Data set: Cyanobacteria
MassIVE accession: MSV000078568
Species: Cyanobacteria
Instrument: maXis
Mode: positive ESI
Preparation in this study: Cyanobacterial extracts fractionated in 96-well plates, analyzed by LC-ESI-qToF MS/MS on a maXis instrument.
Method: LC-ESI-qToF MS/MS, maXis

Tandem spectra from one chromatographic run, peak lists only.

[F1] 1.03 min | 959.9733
449.295	6
690.021	5
775.661	6
798.643	6
804.644	6
813.793	7
858.196	6
858.569	5
957.733	5
959.966	100

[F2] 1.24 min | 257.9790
134.835	10
134.955	34
178.946	100
179.948	28
180.949	31
196.961	23
197.970	14
223.136	10
237.978	13
256.263	15

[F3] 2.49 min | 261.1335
135.931	8
157.129	9
162.976	13
164.976	8
178.957	8
181.967	13
196.974	9
202.043	9
238.943	8
261.130	100

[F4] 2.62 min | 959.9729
155.071	7
288.922	7
422.366	7
754.800	6
804.661	7
825.994	8
847.768	7
863.925	7
872.639	7
959.970	100

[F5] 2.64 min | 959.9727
226.948	6
362.903	6
535.894	8
628.841	6
782.237	7
790.830	6
820.575	6
827.116	6
845.672	7
959.969	100

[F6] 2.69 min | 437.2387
255.978	8
280.980	9
281.144	9
285.025	9
305.068	10
340.879	11
357.205	10
379.083	10
416.196	10
437.235	100

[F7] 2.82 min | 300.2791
141.171	4
151.966	4
162.973	5
240.988	7
244.724	4
257.246	5
263.732	5
283.171	5
298.128	5
300.277	100

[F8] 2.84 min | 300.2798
128.989	6
162.975	19
180.981	6
204.094	6
209.155	6
209.970	7
257.280	7
257.978	7
283.062	6
300.278	100

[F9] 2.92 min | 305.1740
129.052	5
151.006	5
227.103	6
228.853	5
232.129	5
259.082	5
260.182	5
267.124	6
303.157	37
305.171	100

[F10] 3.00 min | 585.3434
131.962	9
177.109	10
233.109	10
301.136	10
302.132	9
303.159	77
304.160	25
304.835	8
305.173	100
321.168	10

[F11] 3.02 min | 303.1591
140.111	3
187.072	6
223.948	3
227.101	5
228.105	4
245.115	6
261.126	3
285.145	6
286.148	4
303.157	100

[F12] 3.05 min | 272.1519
99.025	8
160.052	10
162.978	8
174.093	11
193.119	15
195.105	8
199.100	9
253.137	16
264.146	15
272.150	100

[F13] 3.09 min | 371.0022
133.102	27
195.083	35
211.114	100
213.115	18
243.992	12
290.034	93
292.031	94
292.987	22
293.035	18
368.999	32

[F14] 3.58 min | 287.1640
127.113	4
174.142	5
208.137	4
233.997	5
247.106	4
255.091	6
275.146	5
276.296	4
285.280	8
287.163	100

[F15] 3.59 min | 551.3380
286.155	8
287.072	8
287.162	100
288.166	22
289.177	10
332.186	8
397.951	9
455.476	9
508.976	13
526.991	8

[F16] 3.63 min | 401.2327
120.058	6
160.917	6
202.001	7
204.996	6
229.052	6
277.880	7
297.908	6
325.922	7
341.202	7
401.228	100

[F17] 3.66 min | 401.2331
157.097	4
220.063	4
296.885	4
329.204	4
341.209	16
359.684	4
373.147	4
399.205	6
399.315	5
401.229	100

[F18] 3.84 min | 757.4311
239.244	5
343.222	7
349.372	5
437.193	100
438.200	33
439.196	16
455.190	6
519.468	5
680.949	5
711.962	6

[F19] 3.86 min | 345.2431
130.160	14
135.029	5
147.118	5
203.146	4
219.174	88
268.058	5
271.103	4
285.143	5
343.224	84
345.239	100

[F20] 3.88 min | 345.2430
190.133	3
203.145	5
219.172	47
230.938	3
247.143	3
282.878	3
297.184	5
299.046	3
343.222	22
345.239	100

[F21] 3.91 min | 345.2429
75.027	3
141.140	3
165.127	3
219.175	12
257.183	3
301.924	3
309.076	3
326.257	3
343.228	6
345.240	100

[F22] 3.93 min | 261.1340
188.091	10
189.101	16
197.142	10
200.096	9
203.109	12
205.088	14
205.116	8
220.111	13
245.152	23
261.131	100

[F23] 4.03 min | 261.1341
95.090	9
121.868	8
199.162	8
208.933	9
215.146	8
219.182	8
259.086	11
259.118	12
259.166	36
261.131	100

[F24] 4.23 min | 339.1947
134.958	7
166.167	6
214.907	6
256.924	6
262.038	6
281.194	6
292.897	6
333.373	6
337.071	15
339.192	100

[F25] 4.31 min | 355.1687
141.079	8
148.052	9
164.118	8
223.180	11
234.052	9
265.017	10
292.236	11
312.166	8
313.179	8
355.169	100

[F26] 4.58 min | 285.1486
111.117	8
174.928	9
190.919	8
201.178	7
207.007	7
209.079	7
251.133	7
268.221	7
269.154	8
285.146	100

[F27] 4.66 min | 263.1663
148.005	9
193.086	13
205.116	10
219.099	23
219.174	9
225.063	8
240.005	9
247.170	22
261.130	71
263.164	100

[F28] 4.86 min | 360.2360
149.024	5
192.100	5
201.164	5
247.152	5
299.095	6
327.250	5
329.274	5
349.213	10
358.213	6
360.236	100

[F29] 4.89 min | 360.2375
103.060	3
117.073	3
140.147	3
144.099	3
153.057	3
329.214	3
340.219	3
349.218	5
349.714	4
360.236	100

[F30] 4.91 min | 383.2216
170.105	8
323.197	10
325.210	9
343.224	100
344.226	17
349.740	7
365.198	8
366.221	7
381.206	10
383.219	47

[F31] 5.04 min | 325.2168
214.151	7
249.115	7
260.950	8
282.911	7
285.276	23
309.219	8
321.068	8
322.861	7
323.160	10
325.213	100

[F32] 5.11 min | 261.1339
142.066	9
189.012	8
195.057	8
199.224	8
211.032	10
214.090	8
215.140	19
221.880	8
239.133	8
261.130	100

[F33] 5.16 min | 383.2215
189.048	7
197.836	7
214.909	7
263.134	12
279.092	7
280.073	7
325.214	12
337.967	7
342.928	8
383.219	100

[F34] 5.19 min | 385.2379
187.968	6
221.119	6
229.884	5
230.893	5
247.998	5
307.227	5
325.210	10
383.170	9
383.219	44
385.235	100

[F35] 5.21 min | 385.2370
165.086	5
195.954	6
319.231	6
322.911	6
323.226	6
326.217	7
328.234	8
383.168	6
383.219	100
385.234	95

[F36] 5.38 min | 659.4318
134.031	6
309.182	11
310.187	7
323.197	11
339.190	7
340.200	7
341.207	100
342.211	28
357.188	7
657.406	12

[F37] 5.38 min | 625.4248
173.808	6
220.107	5
303.915	5
309.182	23
323.196	100
324.201	16
325.213	9
329.164	6
341.202	7
366.220	5

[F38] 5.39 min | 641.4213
220.914	6
309.187	9
322.271	6
323.198	100
324.201	13
325.208	16
339.200	10
340.193	9
341.208	25
342.206	8

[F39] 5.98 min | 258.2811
119.059	7
160.092	7
164.055	8
185.055	6
188.917	7
194.958	6
233.945	7
256.265	12
256.296	19
258.278	100

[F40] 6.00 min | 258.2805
121.104	6
130.076	5
205.056	6
207.177	6
211.148	5
233.156	5
256.051	5
256.265	6
256.298	11
258.278	100

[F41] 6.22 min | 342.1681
162.966	7
226.190	7
236.115	7
262.038	6
284.172	7
301.141	100
302.146	11
303.154	11
310.189	8
323.201	7

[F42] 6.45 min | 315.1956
105.074	3
159.079	5
214.914	3
215.088	3
215.175	2
239.105	13
287.159	2
313.119	4
313.211	8
315.193	100

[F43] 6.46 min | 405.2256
98.074	13
141.067	11
171.088	11
206.895	11
226.948	10
249.130	20
250.126	16
327.181	21
403.260	12
405.220	100

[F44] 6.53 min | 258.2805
109.935	7
116.042	7
133.048	7
135.069	8
158.928	7
178.125	8
189.162	8
241.998	8
256.174	13
258.279	100

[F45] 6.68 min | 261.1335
130.085	9
134.051	8
162.040	7
231.177	8
241.287	8
252.010	10
258.280	11
259.077	11
259.285	21
261.131	100

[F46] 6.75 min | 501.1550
125.094	5
172.116	16
263.128	7
282.040	7
302.042	7
379.178	6
401.148	8
417.216	7
456.180	6
501.150	100

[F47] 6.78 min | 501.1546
158.962	11
172.115	20
217.089	8
220.131	7
220.938	7
226.950	9
238.055	7
300.054	9
456.179	15
501.151	100

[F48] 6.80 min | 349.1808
135.113	8
147.993	8
153.018	8
160.970	10
199.930	8
239.931	9
258.861	8
270.956	9
347.186	11
349.179	100

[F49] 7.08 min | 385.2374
119.087	11
301.136	9
327.192	54
328.195	11
352.198	12
353.208	57
354.209	9
367.222	61
368.229	8
385.234	100

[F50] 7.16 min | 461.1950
175.149	8
323.122	7
339.134	25
341.149	7
355.136	7
356.118	100
357.124	27
358.118	24
421.197	7
461.193	10

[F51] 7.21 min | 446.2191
211.035	4
340.139	20
341.148	10
342.122	6
358.149	4
401.237	4
418.062	4
439.027	4
443.329	4
446.215	100

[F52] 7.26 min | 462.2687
185.087	8
187.061	9
251.202	8
285.166	9
339.137	25
340.133	9
356.112	8
412.825	9
421.777	8
462.264	100

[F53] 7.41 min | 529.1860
172.112	29
214.143	13
407.247	10
409.185	10
469.174	12
478.665	12
497.785	10
502.177	10
527.338	14
529.180	100

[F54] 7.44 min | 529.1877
116.055	7
172.116	13
264.224	6
404.260	8
469.186	8
469.323	7
470.180	10
501.145	8
526.301	10
529.182	100

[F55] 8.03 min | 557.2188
116.052	8
117.054	3
172.115	30
286.034	5
288.921	2
473.104	3
483.197	4
514.152	4
555.268	3
557.214	100

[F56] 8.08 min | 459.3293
157.083	5
177.124	6
229.156	4
295.203	13
296.208	6
403.264	9
404.264	11
457.304	5
457.352	21
459.326	100

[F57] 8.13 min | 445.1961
150.024	3
159.974	3
199.123	3
243.956	3
279.834	3
307.834	3
384.187	4
443.308	4
443.335	10
445.193	100

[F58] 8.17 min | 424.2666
105.069	88
154.054	21
184.070	49
193.076	50
223.095	100
232.098	80
301.157	39
302.162	22
329.190	29
424.264	32

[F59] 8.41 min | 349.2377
116.927	1
165.165	2
218.937	1
283.880	1
289.210	3
307.258	1
309.131	1
326.145	1
347.170	2
349.235	100

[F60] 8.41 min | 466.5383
210.116	6
307.154	7
322.178	8
422.337	7
423.157	18
424.163	16
425.145	10
463.276	7
463.776	14
466.535	100

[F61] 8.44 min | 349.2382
165.076	1
165.171	1
177.117	1
183.971	1
287.834	1
289.209	2
290.227	1
303.205	1
347.143	1
349.235	100

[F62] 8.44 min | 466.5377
133.080	9
142.991	8
204.045	8
287.159	8
300.090	8
371.998	9
425.164	8
463.774	13
464.770	9
466.535	100

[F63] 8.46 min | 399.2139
156.137	1
300.139	1
399.213	100

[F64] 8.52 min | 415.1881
116.055	8
156.138	7
159.112	8
205.045	8
224.094	7
271.241	9
288.023	7
350.891	11
374.095	10
415.185	100

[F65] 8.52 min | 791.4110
158.971	6
226.952	22
267.215	8
399.209	69
400.214	19
401.210	11
415.185	100
416.187	17
417.187	8
652.757	8

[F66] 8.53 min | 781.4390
121.107	2
156.137	3
243.071	3
399.210	87
400.213	59
400.270	4
401.207	100
402.211	48
403.208	11
404.213	4

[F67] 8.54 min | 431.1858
150.090	4
158.962	4
202.165	4
226.950	18
248.150	6
293.096	4
415.243	7
429.219	63
429.313	8
431.184	100

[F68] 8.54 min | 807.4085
243.071	8
399.211	100
399.299	4
400.212	9
401.205	7
431.181	45
432.185	13
433.177	10
434.186	7
582.779	5

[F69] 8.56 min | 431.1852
195.124	5
226.951	18
243.068	10
248.143	8
275.043	5
416.257	5
427.338	5
429.220	53
429.313	7
431.183	100

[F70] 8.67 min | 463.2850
205.078	64
242.286	61
287.145	56
316.113	61
337.243	70
385.250	59
409.185	66
423.151	56
460.197	64
461.182	100

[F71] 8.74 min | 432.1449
146.091	6
199.128	7
226.949	39
266.155	7
283.270	6
404.905	7
413.188	9
424.807	7
430.383	7
432.139	100

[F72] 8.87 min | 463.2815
147.111	95
179.000	87
270.314	75
327.008	73
327.188	82
350.890	100
397.355	85
403.136	80
460.284	75
461.316	80

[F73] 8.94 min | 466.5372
113.132	4
186.093	4
288.908	5
292.161	3
391.828	4
422.243	4
445.153	4
463.778	5
464.279	4
466.533	100

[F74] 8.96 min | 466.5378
239.180	3
294.937	3
331.936	4
421.364	3
438.797	3
456.797	3
462.681	3
463.299	4
464.287	4
466.534	100

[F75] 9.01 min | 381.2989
194.957	12
201.122	8
279.192	8
301.132	8
313.186	9
323.230	9
324.325	8
357.152	11
379.247	26
381.295	100

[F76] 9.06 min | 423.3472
114.050	5
161.093	6
217.124	5
288.918	16
295.189	6
297.232	6
355.184	6
381.318	6
411.439	6
423.345	100

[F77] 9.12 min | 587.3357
210.100	5
220.074	15
226.959	6
255.155	6
285.206	7
318.346	5
322.207	6
367.243	7
398.216	6
587.329	100

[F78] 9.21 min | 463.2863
242.287	44
308.006	39
309.993	50
324.032	50
324.806	39
368.177	42
402.206	43
461.226	47
461.300	74
463.288	100

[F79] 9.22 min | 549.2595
105.070	6
128.927	4
196.109	4
226.961	6
479.264	5
481.266	6
546.261	7
547.298	5
547.359	6
549.253	100

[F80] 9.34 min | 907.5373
226.949	11
424.913	4
484.230	100
485.234	37
486.227	71
487.231	27
488.225	9
904.548	4
905.533	27
907.529	19

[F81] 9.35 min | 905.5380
158.966	4
331.279	4
362.922	5
484.230	100
485.095	4
485.231	37
486.226	56
487.229	24
488.223	5
905.531	46

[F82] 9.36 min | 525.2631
140.142	17
141.143	7
400.127	7
456.189	9
484.229	100
485.234	46
486.227	69
487.231	15
522.597	22
523.593	13

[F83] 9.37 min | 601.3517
95.026	13
105.069	10
105.112	11
122.105	10
210.093	10
220.081	11
226.951	10
381.143	9
533.283	12
601.347	100

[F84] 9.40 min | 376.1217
116.051	11
172.115	100
173.118	10
174.113	6
268.025	29
269.030	7
270.026	8
286.035	15
288.032	7
376.118	79

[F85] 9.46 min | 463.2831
141.126	59
158.963	56
173.080	49
206.992	48
243.288	53
321.264	58
393.221	53
408.244	58
430.255	58
463.278	100

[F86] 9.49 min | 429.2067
116.052	9
158.963	10
172.112	9
218.104	94
219.106	9
220.101	5
226.950	27
257.091	6
427.227	4
429.204	100

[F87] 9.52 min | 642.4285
362.926	10
374.871	10
446.797	9
459.784	9
469.923	8
492.882	12
639.403	37
639.943	19
640.410	31
642.426	100

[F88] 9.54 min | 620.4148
161.103	11
210.120	13
309.699	11
311.291	12
352.825	11
434.892	13
617.425	20
617.932	23
618.434	29
620.410	100

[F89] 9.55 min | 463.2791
156.071	35
303.152	36
337.170	36
389.249	41
389.708	53
394.200	37
452.282	37
461.277	36
461.347	36
463.280	100

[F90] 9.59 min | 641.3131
116.050	9
172.115	21
173.073	6
226.950	5
268.024	12
283.340	6
317.051	5
620.391	6
639.408	35
641.309	100

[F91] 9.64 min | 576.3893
227.963	6
249.024	6
380.282	6
442.880	7
531.324	7
565.391	10
565.885	11
573.908	11
574.403	10
576.383	100

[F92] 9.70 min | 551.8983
142.936	73
163.139	67
230.159	100
298.094	71
354.127	70
385.364	70
454.843	74
481.003	71
481.275	80
543.904	81

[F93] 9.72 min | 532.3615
298.170	7
348.814	7
395.219	9
521.380	11
522.366	9
529.319	9
529.887	9
530.300	8
530.390	7
532.358	100

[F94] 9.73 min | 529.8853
166.088	42
174.126	46
384.754	55
392.744	41
465.209	47
496.326	46
511.205	41
527.340	41
527.396	94
529.880	100

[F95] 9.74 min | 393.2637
143.074	3
148.975	4
149.021	10
173.114	3
221.933	3
331.175	3
335.218	3
391.190	4
391.281	3
393.262	100

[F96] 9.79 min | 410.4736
172.112	10
225.057	11
245.064	10
258.038	13
260.035	8
260.073	8
276.065	9
286.320	10
301.920	9
410.470	100

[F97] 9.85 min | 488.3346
243.148	8
283.094	8
320.210	7
335.215	8
478.326	10
481.295	7
486.197	8
486.259	7
486.339	13
488.330	100

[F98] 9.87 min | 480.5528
96.055	11
159.049	8
171.106	9
210.122	11
313.158	8
345.000	9
381.276	9
443.274	10
471.296	8
480.551	100

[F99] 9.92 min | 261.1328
111.081	3
164.928	3
173.001	3
205.164	3
222.126	4
258.275	4
259.108	4
259.138	3
259.287	5
261.129	100

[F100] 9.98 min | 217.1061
75.916	7
116.055	12
141.903	6
149.155	9
172.115	15
215.090	6
215.129	3
217.106	100

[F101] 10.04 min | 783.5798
172.114	3
184.071	4
189.017	5
281.172	3
301.141	6
393.298	100
394.302	27
395.306	4
413.266	49
414.267	13

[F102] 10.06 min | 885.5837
301.140	5
413.267	34
414.269	9
415.269	3
494.565	8
495.299	100
496.302	30
497.308	8
498.898	3
885.577	4

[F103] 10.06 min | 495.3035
108.079	6
226.950	12
234.954	5
273.949	5
349.170	5
492.307	6
492.470	5
492.545	8
492.788	5
495.297	100

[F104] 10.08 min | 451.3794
226.948	3
227.954	3
413.264	100
413.962	3
414.266	24
419.242	4
431.321	5
448.788	5
449.209	3
451.375	27

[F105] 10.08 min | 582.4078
123.044	8
243.070	7
307.140	7
389.264	8
519.377	7
548.937	8
554.359	8
580.338	14
580.432	8
582.401	100

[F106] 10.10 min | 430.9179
109.099	13
158.963	19
226.953	100
260.034	33
392.763	12
393.362	11
411.380	12
415.246	14
429.223	13
429.312	17

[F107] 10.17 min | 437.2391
195.052	6
218.101	6
252.871	6
254.811	6
320.866	11
406.208	6
434.207	9
434.311	10
435.278	8
437.237	100

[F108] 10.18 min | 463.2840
210.197	20
226.958	40
258.037	23
293.885	20
306.906	19
403.253	22
424.323	21
461.184	19
461.300	20
463.280	100

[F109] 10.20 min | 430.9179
158.965	10
159.971	5
226.048	5
226.952	100
260.034	12
397.257	5
428.227	6
429.216	6
429.285	7
429.318	15

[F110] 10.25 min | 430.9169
158.964	12
226.951	100
227.950	5
362.931	6
415.250	6
428.227	7
428.282	12
429.202	7
429.281	7
429.320	17

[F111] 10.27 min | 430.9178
158.964	13
226.952	100
228.964	7
260.045	11
312.299	7
415.252	12
428.233	17
428.281	28
429.260	11
429.317	23

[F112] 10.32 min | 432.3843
158.963	3
226.951	17
237.997	1
295.133	1
320.863	3
362.923	1
376.064	1
395.221	1
429.320	2
432.382	100

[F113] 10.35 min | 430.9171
158.964	22
226.953	100
227.957	11
252.875	8
362.925	7
415.264	8
427.281	7
428.289	14
429.285	15
429.322	20

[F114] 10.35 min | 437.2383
149.029	9
184.888	23
220.116	7
221.098	8
320.855	7
321.865	8
354.195	9
371.164	15
375.203	7
437.237	100

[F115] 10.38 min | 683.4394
107.072	12
128.950	12
222.147	10
226.949	32
313.286	11
466.535	11
613.356	21
658.429	12
681.344	12
683.434	100

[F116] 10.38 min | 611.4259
158.965	15
226.952	14
255.205	12
282.327	12
372.172	13
507.307	11
576.383	11
609.334	14
609.912	11
611.425	100

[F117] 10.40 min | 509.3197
164.012	6
257.263	8
257.311	9
327.200	12
467.791	7
471.794	8
507.207	7
507.327	36
507.808	14
509.314	100

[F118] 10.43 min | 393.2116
117.074	6
167.033	7
183.138	6
226.949	12
261.118	6
375.161	6
377.330	6
391.183	6
391.265	6
393.211	100
